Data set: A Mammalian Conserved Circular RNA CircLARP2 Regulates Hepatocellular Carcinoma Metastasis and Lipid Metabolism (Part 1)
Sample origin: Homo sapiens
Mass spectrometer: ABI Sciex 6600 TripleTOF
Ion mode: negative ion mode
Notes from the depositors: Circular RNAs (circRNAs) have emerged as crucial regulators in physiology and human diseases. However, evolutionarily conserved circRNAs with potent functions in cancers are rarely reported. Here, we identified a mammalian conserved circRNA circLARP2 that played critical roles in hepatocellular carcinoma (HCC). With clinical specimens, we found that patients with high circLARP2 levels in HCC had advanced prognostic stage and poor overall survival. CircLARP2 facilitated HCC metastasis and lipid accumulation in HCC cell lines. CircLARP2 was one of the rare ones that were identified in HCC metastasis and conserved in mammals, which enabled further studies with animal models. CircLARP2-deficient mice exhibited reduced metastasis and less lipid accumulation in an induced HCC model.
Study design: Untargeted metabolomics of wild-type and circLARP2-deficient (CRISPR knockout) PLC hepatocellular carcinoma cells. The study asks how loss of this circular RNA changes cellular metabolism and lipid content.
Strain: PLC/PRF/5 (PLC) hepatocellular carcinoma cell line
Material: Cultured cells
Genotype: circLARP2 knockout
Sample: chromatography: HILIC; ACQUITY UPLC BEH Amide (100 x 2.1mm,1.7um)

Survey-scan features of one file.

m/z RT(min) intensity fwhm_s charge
267.083 0.96 2.2e3 8 -
250.144 0.96 1.9e3 19 -
831.628 0.96 1.4e3 17 -
764.527 0.96 1.4e3 11 -
819.584 0.96 1.3e3 7 -
165.059 0.96 1.3e3 9 -
219.176 0.96 1.3e3 7 -
85.029 0.96 1.2e3 14 -
277.018 0.97 7.2e3 25 1
220.145 0.97 5.6e3 10 -
433.140 0.97 1.3e3 3 -
185.013 0.97 1.3e3 14 -
221.153 0.98 9.8e3 6 1
356.052 0.98 4.5e3 5 -
178.844 0.98 3.4e3 19 -
184.823 0.98 2.7e3 16 -
114.934 0.98 1.6e3 16 -
844.609 0.98 1.5e3 22 -
378.156 0.98 1.1e3 9 -
445.219 0.99 4.3e3 9 1
278.148 0.99 1.4e3 6 -
180.841 1.00 3.9e3 16 -
183.141 1.00 1.7e3 8 -
393.116 1.00 1.6e3 9 -
458.955 1.00 1.4e3 11 -
351.946 1.00 1.4e3 14 -
281.250 1.00 1.3e3 4 -
474.971 1.00 1.1e3 5 -
129.586 1.01 3.4e3 14 -
373.103 1.01 2.0e3 7 1
182.823 1.03 5.9e3 16 -
472.933 1.03 2.4e3 5 -
391.002 1.03 1.7e3 5 -
163.895 1.03 1.7e3 24 -
166.054 1.03 1.4e3 7 -
886.557 1.03 1.1e3 8 -
134.894 1.04 2.2e3 36 -
144.045 1.05 2.6e3 24 -
168.102 1.05 2.4e3 10 -
742.544 1.05 2.0e3 16 1
160.842 1.05 1.2e3 11 -
158.129 1.06 1.8e3 8 -
151.040 1.06 1.3e3 33 -
163.043 1.06 1.2e3 7 -
860.609 1.06 1.2e3 17 1
115.077 1.06 1.2e3 8 -
80.670 1.06 1.2e3 17 -
730.095 1.07 2.0e3 9 -
883.538 1.07 1.2e3 19 -
141.017 1.10 1.2e3 19 -
770.580 1.10 1.1e3 5 1
413.010 1.10 1.1e3 11 -
357.049 1.11 1.2e3 3 -
746.513 1.13 2.1e3 14 1
232.963 1.13 1.7e3 8 -
417.319 1.13 1.4e3 10 -
223.031 1.13 1.1e3 8 -
96.960 1.14 2.4e3 20 -
232.959 1.14 1.4e3 6 -
219.174 1.14 1.2e3 10 -
185.118 1.14 1.1e3 21 -
121.031 1.15 5.5e3 6 -
470.929 1.15 2.6e3 7 1
351.951 1.15 2.4e3 7 -
391.007 1.16 2.4e3 23 -
790.553 1.16 1.3e3 4 -
200.000 1.16 1.1e3 4 -
457.954 1.17 2.8e3 9 -
455.966 1.17 2.6e3 5 -
731.090 1.20 2.2e3 11 -
770.577 1.20 1.6e3 4 -
140.986 1.20 1.5e3 19 -
230.967 1.21 2.2e3 4 -
114.937 1.21 2.1e3 6 -
125.035 1.21 1.9e3 9 -
491.080 1.21 1.9e3 4 -
745.063 1.21 1.8e3 29 -
219.177 1.21 1.6e3 14 -
376.031 1.21 2.8e3 15 -
391.001 1.21 2.7e3 7 -
818.583 1.21 2.0e3 7 -
177.093 1.21 1.3e3 7 -
392.005 1.21 1.2e3 11 -
232.961 1.21 1.1e3 5 -
717.531 1.21 1.1e3 13 -
452.976 1.21 1.1e3 12 -
505.095 1.22 6.3e3 15 -
138.022 1.23 2.3e3 4 -
155.062 1.23 1.8e3 6 -
819.595 1.23 1.7e3 16 -
289.101 1.23 1.7e3 30 -
99.007 1.23 1.3e3 7 -
188.110 1.24 2.6e3 14 -
128.050 1.24 1.8e3 13 -
230.963 1.24 1.7e3 6 -
158.126 1.24 1.4e3 7 -
271.230 1.24 1.1e3 5 -
751.083 1.24 1.1e3 9 -
282.103 1.25 4.0e3 10 -
233.154 1.25 3.3e3 60 -
433.142 1.25 2.5e3 4 -
117.928 1.25 2.3e3 35 -
265.151 1.25 1.9e3 6 -
365.114 1.26 4.3e3 7 -
85.065 1.26 4.0e3 28 -
187.016 1.26 2.9e3 16 -
152.036 1.26 1.6e3 4 -
165.893 1.26 1.4e3 4 -
185.013 1.26 1.4e3 5 -
253.069 1.26 1.3e3 5 -
315.256 1.26 1.1e3 5 -
377.029 1.26 1.3e3 11 -
357.098 1.27 2.5e3 11 -
297.072 1.27 2.4e3 16 -
457.959 1.27 2.1e3 5 -
149.025 1.27 1.9e3 10 -
146.027 1.27 1.4e3 2 -
886.558 1.27 1.3e3 6 -
884.541 1.27 1.1e3 4 -
116.043 1.28 5.7e3 23 1
687.545 1.28 1.8e3 10 -
351.028 1.28 1.6e3 3 -
766.529 1.28 1.4e3 8 -
376.037 1.29 3.4e3 3 -
144.047 1.29 1.8e3 8 -
200.003 1.29 1.4e3 11 -
491.076 1.29 1.4e3 6 1
185.118 1.29 1.1e3 8 -
248.971 1.30 2.5e3 6 -
485.135 1.31 1.5e3 9 1
506.098 1.31 2.9e3 19 -
220.144 1.31 1.7e3 4 -
831.628 1.31 1.6e3 14 -
128.049 1.31 1.5e3 7 -
453.997 1.31 1.4e3 10 -
207.140 1.31 1.2e3 2 -
282.101 1.32 4.3e3 3 1
211.058 1.32 3.3e3 37 -
439.026 1.32 2.3e3 6 -
265.145 1.32 1.7e3 5 1
883.535 1.32 1.4e3 11 1
751.069 1.32 1.3e3 7 -
714.516 1.32 1.2e3 6 -
282.104 1.33 4.2e3 8 1
189.011 1.33 1.1e3 12 -
128.657 1.34 5.0e3 14 -
180.031 1.34 4.6e3 10 -
171.141 1.34 4.4e3 2 -
452.974 1.34 1.3e3 5 -
505.092 1.35 7.0e3 20 -
187.012 1.35 2.7e3 9 -
255.236 1.35 2.6e3 7 -
455.962 1.35 1.4e3 7 -
527.071 1.36 2.3e3 21 1
819.588 1.36 1.7e3 4 -
199.168 1.36 1.6e3 6 -
188.041 1.36 1.1e3 6 -
87.045 1.37 3.5e3 8 -
888.639 1.37 2.3e3 20 1
147.030 1.37 1.3e3 9 -
309.173 1.37 1.2e3 12 -
214.033 1.37 3.2e3 21 -
146.966 1.37 2.3e3 11 -
333.090 1.37 1.3e3 9 -
166.018 1.37 1.3e3 15 -
794.545 1.37 1.3e3 14 -
412.014 1.37 1.1e3 7 -
171.101 1.38 3.7e3 10 -
263.061 1.38 2.7e3 7 1
138.018 1.38 2.2e3 10 -
413.002 1.38 2.1e3 7 -
196.011 1.38 1.6e3 14 -
748.526 1.38 1.3e3 10 -
253.065 1.38 1.2e3 4 -
138.019 1.40 2.8e3 39 -
213.050 1.40 1.8e3 14 -
134.043 1.40 1.4e3 4 -
145.049 1.40 1.4e3 9 -
158.127 1.40 1.4e3 9 -
146.023 1.40 1.1e3 7 -
351.945 1.42 3.0e3 9 -
357.100 1.42 2.1e3 8 -
742.531 1.42 1.8e3 8 -
454.005 1.42 1.7e3 5 -
731.089 1.42 1.6e3 4 1
124.049 1.42 1.4e3 5 -
167.057 1.42 1.2e3 9 -
351.030 1.43 1.1e3 9 -
748.539 1.44 1.8e3 6 -
746.070 1.44 1.4e3 17 -
385.251 1.44 1.3e3 9 -
136.043 1.44 1.1e3 24 -
61.803 1.44 1.1e3 4 -
687.542 1.45 2.5e3 12 -
183.005 1.45 1.8e3 8 -
250.147 1.45 1.5e3 5 -
419.130 1.45 1.3e3 5 -
743.547 1.45 1.2e3 14 -
289.100 1.46 2.3e3 4 -
293.177 1.47 2.7e3 15 -
211.061 1.47 2.5e3 7 1
453.997 1.47 2.3e3 7 -
250.144 1.47 2.2e3 31 -
63.992 1.47 1.7e3 34 -
164.035 1.47 1.3e3 21 -
492.967 1.47 1.1e3 8 -
745.076 1.48 1.5e3 5 -
159.065 1.50 3.5e3 29 -
731.098 1.50 2.0e3 5 -
288.145 1.50 1.9e3 8 -
412.008 1.50 1.6e3 9 -
136.040 1.50 1.4e3 12 -
788.525 1.50 1.1e3 10 1
166.050 1.51 9.3e3 42 -
365.116 1.51 7.1e3 14 -
61.801 1.51 1.5e3 32 -
220.143 1.51 1.5e3 8 -
143.109 1.52 2.3e3 7 -
211.056 1.52 2.2e3 5 -
138.021 1.52 1.9e3 6 -
356.047 1.53 7.2e3 16 -
171.139 1.53 6.3e3 52 -
730.090 1.53 5.8e3 32 1
391.004 1.53 5.4e3 9 -
148.040 1.53 4.8e3 26 -
138.055 1.53 3.7e3 7 -
454.002 1.53 1.9e3 4 -
268.091 1.53 1.8e3 16 -
794.559 1.53 1.3e3 7 -
149.059 1.53 1.1e3 12 -
227.201 1.53 1.1e3 5 -
821.585 1.53 1.1e3 5 -
99.925 1.54 4.3e3 38 -
248.974 1.54 3.0e3 5 -
377.027 1.54 2.3e3 6 -
747.529 1.54 1.9e3 5 -
770.581 1.54 1.7e3 5 -
752.064 1.54 1.4e3 7 -
722.519 1.54 1.2e3 8 -
215.164 1.54 1.2e3 13 -
96.961 1.55 2.0e3 11 -
333.093 1.55 1.5e3 6 -
440.022 1.55 1.2e3 5 -
491.081 1.56 2.3e3 9 -
385.258 1.56 1.3e3 6 -
116.043 1.57 5.9e3 17 -
351.942 1.57 2.9e3 10 -
146.969 1.57 2.0e3 4 -
517.162 1.57 1.3e3 37 -
134.895 1.58 3.1e3 17 -
183.139 1.58 2.6e3 28 -
748.529 1.58 2.5e3 8 -
450.093 1.58 1.9e3 8 -
281.099 1.58 4.8e3 2 1
377.033 1.58 2.0e3 22 -
219.174 1.58 1.3e3 17 -
527.085 1.58 1.2e3 3 -
169.067 1.58 1.1e3 4 -
411.006 1.59 5.6e3 29 -
114.935 1.59 2.5e3 9 -
96.959 1.59 2.5e3 23 -
527.076 1.59 1.8e3 8 -
152.037 1.59 1.5e3 2 -
788.519 1.59 1.4e3 6 -
762.593 1.59 1.3e3 3 -
194.048 1.59 1.2e3 19 -
166.013 1.59 1.2e3 6 -
371.059 1.59 1.1e3 15 -
172.991 1.60 3.7e3 31 -
139.075 1.60 2.9e3 19 -
819.596 1.60 2.7e3 13 -
884.532 1.60 1.6e3 10 -
367.118 1.60 1.3e3 14 -
435.285 1.60 1.3e3 8 -
136.892 1.60 1.1e3 12 -
432.991 1.61 2.7e3 5 -
187.135 1.61 1.7e3 10 -
211.060 1.61 1.7e3 4 -
426.985 1.61 1.2e3 5 -
135.971 1.62 3.7e3 93 -
505.091 1.62 2.9e3 6 -
356.048 1.63 5.4e3 11 -
253.069 1.63 3.7e3 10 -
138.019 1.63 2.3e3 75 -
147.028 1.63 2.0e3 7 -
816.578 1.63 2.0e3 14 -
791.569 1.63 1.8e3 4 -
167.052 1.63 1.6e3 11 -
136.889 1.63 1.4e3 7 -
107.037 1.63 1.1e3 7 -
196.010 1.63 1.1e3 8 -
411.008 1.64 5.7e3 5 -
357.107 1.64 2.4e3 11 -
818.584 1.65 4.9e3 6 -
391.006 1.65 4.2e3 9 -
149.024 1.65 2.8e3 62 -
159.066 1.65 2.6e3 6 -
265.153 1.65 1.7e3 6 -
145.049 1.65 1.4e3 35 -
146.025 1.65 1.4e3 22 -
513.057 1.65 1.3e3 16 -
183.066 1.66 9.4e3 27 -
332.056 1.66 8.6e3 8 -
356.103 1.66 4.0e3 10 -
334.056 1.66 3.2e3 12 -
71.050 1.66 2.4e3 19 -
265.147 1.66 2.1e3 28 -
333.087 1.66 1.9e3 5 -
131.060 1.66 1.4e3 15 -
193.049 1.66 1.2e3 5 -
457.033 1.66 1.1e3 17 -
143.107 1.68 3.4e3 58 -
341.083 1.68 2.5e3 15 -
211.033 1.68 1.1e3 10 -
180.033 1.69 4.6e3 58 -
157.087 1.69 2.0e3 27 -
243.178 1.69 1.3e3 3 -
138.055 1.70 4.3e3 23 -
385.252 1.70 1.3e3 4 -
255.233 1.71 3.4e3 25 -
283.263 1.71 2.2e3 21 -
211.057 1.71 1.7e3 15 -
152.034 1.71 1.6e3 20 -
227.201 1.71 1.3e3 30 -
169.095 1.71 1.1e3 5 -
407.255 1.72 5.5e3 19 1
169.070 1.72 2.8e3 11 -
122.975 1.72 1.7e3 58 -
99.008 1.72 1.4e3 16 -
172.140 1.72 1.1e3 17 -
241.071 1.73 1.5e3 8 -
214.031 1.73 1.2e3 17 -
767.542 1.73 1.2e3 7 -
163.026 1.73 1.1e3 6 -
748.533 1.74 3.2e3 5 -
772.533 1.74 1.3e3 14 -
155.063 1.74 1.2e3 4 -
747.518 1.76 4.8e3 33 -
199.169 1.76 2.0e3 49 -
89.024 1.76 1.5e3 53 -
220.148 1.76 1.5e3 25 -
148.040 1.77 5.5e3 48 -
762.520 1.77 1.4e3 3 -
248.971 1.78 2.8e3 84 -
717.532 1.78 2.0e3 6 -
722.509 1.78 1.9e3 14 -
845.611 1.78 1.6e3 16 1
146.026 1.78 1.4e3 9 -
293.139 1.79 1.8e3 22 1
283.261 1.79 1.6e3 4 -
888.629 1.79 1.1e3 13 1
423.071 1.80 1.4e3 9 -
187.132 1.80 1.2e3 6 -
233.154 1.81 2.2e3 23 -
146.965 1.81 1.7e3 22 -
773.534 1.81 1.4e3 34 -
135.045 1.83 4.3e3 101 -
289.100 1.83 2.1e3 19 -
874.621 1.83 1.3e3 26 -
503.147 1.83 1.2e3 19 1
122.060 1.85 3.3e3 31 -
151.059 1.85 2.0e3 32 -
114.935 1.85 1.7e3 28 -
718.536 1.86 1.3e3 6 -
329.234 1.86 1.2e3 22 -
159.064 1.87 3.2e3 18 1
846.597 1.87 1.5e3 6 -
146.022 1.87 1.3e3 10 -
775.551 1.87 1.3e3 15 -
155.061 1.88 1.4e3 59 -
776.557 1.90 1.9e3 20 1
447.123 1.90 1.5e3 27 1
218.068 1.91 2.8e3 12 1
219.175 1.91 1.5e3 35 -
789.529 1.91 1.1e3 4 -
63.962 1.92 1.8e3 19 -
132.048 1.93 5.2e3 19 -
144.045 1.94 2.4e3 80 -
746.520 1.96 5.2e3 31 -
702.540 1.96 1.3e3 11 -
159.064 1.97 3.2e3 43 -
250.145 1.98 1.4e3 34 -
840.578 1.98 1.1e3 15 -
739.510 1.98 1.1e3 17 -
792.554 1.99 2.7e3 11 -
367.113 1.99 2.0e3 12 -
138.021 1.99 1.7e3 5 -
763.517 1.99 1.3e3 11 -
769.560 1.99 1.1e3 18 -
179.035 2.00 2.1e3 22 -
183.138 2.00 1.7e3 66 -
265.149 2.00 1.4e3 9 -
283.262 2.00 1.2e3 24 -
820.587 2.02 4.1e3 12 -
255.232 2.02 2.6e3 47 -
846.615 2.02 2.1e3 9 -
822.573 2.02 1.9e3 20 -
199.172 2.02 1.5e3 6 -
723.516 2.02 1.4e3 25 -
726.541 2.02 1.2e3 9 -
